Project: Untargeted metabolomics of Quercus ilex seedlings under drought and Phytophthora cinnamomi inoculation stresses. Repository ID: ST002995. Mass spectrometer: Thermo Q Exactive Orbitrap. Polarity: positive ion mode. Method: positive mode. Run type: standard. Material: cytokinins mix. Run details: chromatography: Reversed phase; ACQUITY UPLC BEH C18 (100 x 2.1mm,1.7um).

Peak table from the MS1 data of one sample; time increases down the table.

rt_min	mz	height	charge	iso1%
13.09	139.0256	5.7e5	-	-
13.09	87.0830	5.6e5	-	-
13.09	223.0937	5.3e5	-	-
13.09	196.9553	5.3e5	-	-
13.09	241.0288	5.2e5	-	-
13.09	250.9364	5.1e5	-	-
13.09	237.0127	4.9e5	-	-
13.09	395.1375	4.6e5	-	-
13.09	444.8887	4.3e5	-	-
13.09	189.0521	4.0e5	-	-
13.09	418.8286	4.0e5	-	-
13.09	288.8707	3.9e5	-	-
13.09	267.1566	3.8e5	-	-
13.10	152.0082	1.2e6	-	-
13.10	119.9817	1.0e6	-	-
13.10	324.2166	9.1e5	-	-
13.10	259.0660	8.6e5	-	-
13.10	112.0756	8.4e5	-	-
13.10	429.2401	4.7e5	-	-
13.10	207.0173	4.0e5	-	-
13.10	366.9024	4.0e5	-	-
13.11	223.0487	1.3e6	-	-
13.11	186.0070	1.0e6	-	-
13.11	265.0228	9.7e5	-	-
13.11	136.0041	7.1e5	-	-
13.11	139.9878	6.2e5	-	-
13.11	164.0012	5.5e5	-	-
13.11	295.1063	5.3e5	-	-
13.11	141.0023	4.9e5	-	-
13.11	182.0287	4.8e5	-	-
13.13	124.9722	1.1e6	-	-
13.13	176.0227	1.1e6	-	-
13.13	176.1279	1.1e6	-	-
13.13	106.9994	8.1e5	-	-
13.13	89.9607	7.7e5	-	-
13.13	201.0431	7.3e5	-	-
13.13	306.8712	6.9e5	-	-
13.13	203.9437	5.9e5	-	-
13.13	281.0540	4.6e5	-	-
13.13	233.0693	4.3e5	-	-
13.13	161.9856	3.9e5	-	-
13.13	146.9964	3.8e5	-	-
13.13	253.1772	3.7e5	-	-
13.13	158.9219	3.5e5	-	-
13.14	318.1180	1.3e6	-	-
13.14	306.9320	1.2e6	-	-
13.14	132.1017	1.2e6	-	-
13.14	262.9159	1.1e6	-	-
13.14	138.9892	9.9e5	-	-
13.14	302.9635	9.8e5	-	-
13.14	132.9026	8.0e5	-	-
13.14	131.1065	7.4e5	-	-
13.14	129.9593	6.7e5	-	-
13.14	123.0031	6.4e5	-	-
13.14	116.9941	6.1e5	-	-
13.14	215.0999	5.5e5	-	-
13.14	513.3700	5.4e5	-	-
13.14	133.9726	5.0e5	-	-
13.14	113.0958	4.9e5	-	-
13.15	238.8838	1.4e6	-	-
13.15	170.9777	1.1e6	-	-
13.15	159.9901	9.9e5	-	-
13.15	326.8771	9.5e5	-	-
13.15	140.0680	9.2e5	-	-
13.15	240.8805	7.8e5	-	-
13.15	156.0418	6.8e5	-	-
13.15	226.9988	4.3e5	-	-
13.16	189.0431	8.5e5	-	-
13.16	192.9794	7.6e5	-	-
13.16	130.1225	7.5e5	-	-
13.16	162.9585	6.8e5	-	-
13.16	260.9111	6.7e5	-	-
13.16	314.8870	6.1e5	-	-
13.16	234.9075	5.5e5	-	-
13.16	338.8973	4.9e5	-	-
13.16	150.0265	4.0e5	-	-
13.16	376.8493	3.1e5	-	-
13.18	177.9574	1.4e6	-	-
13.18	354.9076	1.2e6	-	-
13.18	204.9763	1.1e6	-	-
13.18	207.0016	8.8e5	-	-
13.18	204.9691	8.1e5	-	-
13.18	328.8996	6.8e5	-	-
13.18	292.9075	5.8e5	-	-
13.18	109.9586	5.6e5	-	-
13.18	330.8978	5.2e5	-	-
13.18	131.9952	5.1e5	-	-
13.18	197.0106	5.1e5	-	-
13.18	190.9790	4.6e5	-	-
13.18	247.9293	3.9e5	-	-
13.19	202.9704	1.3e6	-	-
13.19	149.0201	1.2e6	-	-
13.19	160.9598	1.0e6	-	-
13.19	374.8531	4.5e5	-	-
13.20	152.0082	9.5e5	-	-
13.20	105.9628	9.2e5	-	-
13.20	233.9501	8.8e5	-	-
13.20	108.9259	8.2e5	-	-
13.20	372.9202	7.1e5	-	-
13.20	194.9206	6.8e5	-	-
13.20	209.0003	6.4e5	-	-
13.20	235.9470	6.0e5	-	-
13.20	170.9441	5.6e5	-	-
13.20	210.0066	5.1e5	-	-
13.20	402.8578	4.8e5	-	-
13.20	146.9487	4.6e5	-	-
13.20	165.9846	4.5e5	-	-
13.20	294.9045	4.4e5	-	-
13.20	237.9458	3.5e5	-	-
13.20	231.0112	3.3e5	-	-
13.21	179.9779	1.3e6	-	-
13.21	178.9746	1.2e6	-	-
13.21	117.9820	9.7e5	-	-
13.21	182.9365	8.1e5	-	-
13.21	116.9930	8.0e5	-	-
13.21	192.9237	8.0e5	-	-
13.21	186.9943	7.7e5	-	-
13.21	128.9888	7.7e5	-	-
13.21	107.9596	7.3e5	-	-
13.21	202.9875	7.1e5	-	-
13.21	182.9727	6.4e5	-	-
13.21	116.9480	5.5e5	-	-
13.21	110.9230	4.3e5	-	-
13.21	201.9241	4.2e5	-	-
13.21	196.9518	4.2e5	-	-
13.21	132.9204	3.9e5	-	-
13.21	110.9782	3.5e5	-	-
13.23	370.9236	1.1e6	-	-
13.23	242.9248	1.1e6	-	-
13.23	414.9443	7.2e5	-	-
13.23	398.9285	7.1e5	-	-
13.23	206.9030	6.5e5	-	-
13.23	422.8951	6.0e5	-	-
13.23	167.9825	5.9e5	-	-
13.23	176.9824	4.6e5	-	-
13.23	245.9678	3.8e5	-	-
13.24	166.0020	1.4e6	-	-
13.24	202.9836	1.2e6	-	-
13.24	243.9724	8.6e5	-	-
13.24	220.9920	8.4e5	-	-
13.24	166.9455	8.3e5	-	-
13.24	277.0206	7.4e5	-	-
13.24	352.9740	6.9e5	-	-
13.24	275.9986	6.8e5	-	-
13.24	320.9478	6.4e5	-	-
13.24	232.9726	6.3e5	-	-
13.24	253.0184	5.1e5	-	-
13.24	234.9719	4.9e5	-	-
13.24	266.9983	4.9e5	-	-
13.24	466.9157	4.3e5	-	-
13.24	173.9471	4.2e5	-	-
13.24	171.9499	3.9e5	-	-
13.24	242.9939	3.1e5	-	-
13.24	438.9112	3.1e5	-	-
13.24	103.0752	3.1e5	-	-
13.24	152.9691	2.9e5	-	-
13.25	247.0159	1.2e6	-	-
13.25	138.9831	1.1e6	-	-
13.25	229.0146	6.6e5	-	-
13.25	182.9631	5.5e5	-	-
13.25	106.9569	5.4e5	-	-
13.25	133.9759	5.2e5	-	-
13.25	208.9913	4.2e5	-	-
13.26	280.9402	7.0e5	-	-
13.26	117.0908	2.4e5	-	-
13.29	227.9561	1.2e6	-	-
13.29	218.9560	1.2e6	-	-
13.29	229.9519	5.8e5	-	-
13.29	214.9283	5.1e5	-	-
13.29	181.9027	2.9e5	-	-
13.30	233.0003	1.0e6	-	-
13.30	219.0207	7.1e5	-	-
13.30	152.0084	6.8e5	-	-
13.30	225.9560	6.1e5	-	-
13.30	284.9067	4.9e5	-	-
13.30	220.9514	4.8e5	-	-
13.30	232.9352	4.5e5	-	-
13.30	186.9298	3.8e5	-	-
13.30	143.9986	3.4e5	-	-
13.30	292.8975	3.3e5	-	-
13.30	167.0311	3.3e5	-	-
13.30	275.9343	2.1e5	-	-
13.30	243.9795	2.0e5	-	-
13.30	298.9509	1.6e5	-	-
13.30	204.0557	1.6e5	-	-
13.32	107.0282	1.0e6	-	-
13.32	332.8844	1.0e6	-	-
13.32	184.9294	9.4e5	-	-
13.32	160.9898	8.6e5	-	-
13.32	270.9555	7.6e5	-	-
13.32	364.9108	6.3e5	-	-
13.32	126.9813	6.2e5	-	-
13.32	257.9588	4.2e5	-	-
13.32	180.0280	3.9e5	-	-
13.32	322.9263	3.5e5	-	-
13.32	211.9534	3.3e5	-	-
13.32	146.0027	3.1e5	-	-
13.32	171.9889	3.0e5	-	-
13.32	284.9713	2.3e5	-	-
13.32	282.9826	2.2e5	-	-
